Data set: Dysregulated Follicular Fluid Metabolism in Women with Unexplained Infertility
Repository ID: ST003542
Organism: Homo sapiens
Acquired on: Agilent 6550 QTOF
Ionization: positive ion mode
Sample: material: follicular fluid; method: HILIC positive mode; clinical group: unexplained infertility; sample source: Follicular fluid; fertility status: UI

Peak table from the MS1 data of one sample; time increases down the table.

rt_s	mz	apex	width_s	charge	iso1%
1092	383.3151	1.8e3	243	-	-
1092	357.1504	1.6e3	146	-	-
1092	157.1364	1.5e3	115	-	-
1092	259.1096	1.5e3	182	-	-
1092	328.0969	1.4e3	50	-	-
1092	596.5944	1.3e3	39	-	-
1092	716.5453	1.3e3	196	-	-
1092	353.0583	1.2e3	40	-	-
1092	115.0904	1.2e3	54	-	-
1092	160.1301	1.2e3	35	-	-
1097	335.0971	3.7e3	242	-	-
1097	200.2353	1.8e3	101	-	-
1097	653.6327	1.7e3	282	-	-
1097	205.0850	1.7e3	84	-	-
1097	359.1247	1.5e3	164	-	-
1097	802.1417	1.4e3	67	-	-
1097	273.0896	1.3e3	216	-	-
1097	389.1909	1.1e3	45	-	-
1100	572.4789	2.1e3	242	-	-
1100	583.1557	1.6e3	225	-	-
1100	347.1379	1.5e3	39	-	-
1100	322.1714	1.4e3	72	-	-
1100	398.1967	1.3e3	31	-	-
1107	192.0747	1.7e3	251	-	-
1107	417.1756	1.7e3	252	-	-
1107	230.1037	1.4e3	84	-	-
1107	245.0979	1.3e3	39	-	-
1107	657.5800	1.2e3	39	-	-
1110	251.1153	3.1e3	243	-	-
1110	241.1263	1.4e3	77	-	-
1110	541.4457	1.4e3	54	-	-
1110	330.3331	1.3e3	72	-	-
1115	116.9986	4.4e3	227	-	-
1115	291.0903	1.4e3	39	-	-
1115	469.3882	1.4e3	53	-	-
1118	238.1058	1.3e3	49	-	-
1125	133.0296	2.2e3	243	-	-
1125	140.1169	1.6e3	43	-	-
1125	395.2287	1.6e3	166	-	-
1125	163.0411	1.5e3	102	-	-
1125	482.2594	1.3e3	156	-	-
1125	311.1963	1.2e3	63	-	-
1125	363.1733	1.2e3	50	-	-
1129	152.0781	2.2e3	282	-	-
1129	337.1722	1.4e3	22	-	-
1129	214.1186	1.4e3	54	-	-
1133	293.1138	1.9e3	291	-	-
1133	309.1802	1.7e3	152	-	-
1133	301.1195	1.5e3	93	-	-
1133	367.1676	1.5e3	230	-	-
1133	478.2309	1.4e3	60	-	-
1133	299.1456	1.3e3	46	-	-
1133	417.2126	1.3e3	42	-	-
1133	256.2969	1.3e3	27	-	-
1133	801.6144	1.1e3	54	-	-
1137	480.2443	1.6e3	221	-	-
1137	313.2716	1.5e3	93	-	-
1137	380.2163	1.5e3	107	-	-
1137	601.4661	1.5e3	196	-	-
1137	323.1945	1.5e3	33	-	-
1137	144.0790	1.3e3	171	-	-
1137	903.8106	1.1e3	18	-	-
1143	121.0327	1.7e3	201	-	-
1143	324.1591	1.7e3	89	-	-
1143	135.0890	1.4e3	67	-	-
1147	244.1111	2.2e3	202	-	-
1147	376.1482	1.3e3	124	-	-
1152	623.0005	2.0e3	195	-	-
1155	459.1838	1.5e3	130	-	-
1155	377.1332	1.3e3	27	-	-
1155	502.3722	1.3e3	65	-	-
1160	258.2766	1.6e3	124	-	-
1160	761.5810	1.3e3	81	-	-
1164	238.0624	1.7e3	315	-	-
1164	137.1061	1.2e3	35	-	-
1169	104.0153	1.4e3	89	-	-
1169	432.6901	1.2e3	47	-	-
1173	800.6102	2.5e3	223	-	-
1173	557.4391	1.5e3	130	-	-
1173	786.4304	1.1e3	48	-	-
1173	273.1294	1.0e3	44	-	-
1178	540.5329	1.5e3	31	-	-
1178	816.6347	1.4e3	166	-	-
1178	682.9553	1.3e3	80	-	-
1182	264.1008	1.8e3	27	-	-
1182	335.1779	1.6e3	121	-	-
1182	310.1463	1.6e3	145	-	-
1182	244.2610	1.5e3	40	-	-
1182	160.1313	1.3e3	18	-	-
1182	903.8104	1.1e3	30	-	-
1187	565.0425	2.3e3	217	-	-
1187	291.0871	1.7e3	107	-	-
1187	327.1983	1.5e3	151	-	-
1187	305.3001	1.4e3	112	-	-
1187	328.0971	1.4e3	166	-	-
1187	301.1182	1.4e3	31	-	-
1187	273.1628	1.4e3	98	-	-
1187	353.0579	1.3e3	35	-	-
1191	780.4394	1.9e3	137	-	-
1191	256.2971	1.1e3	62	-	-
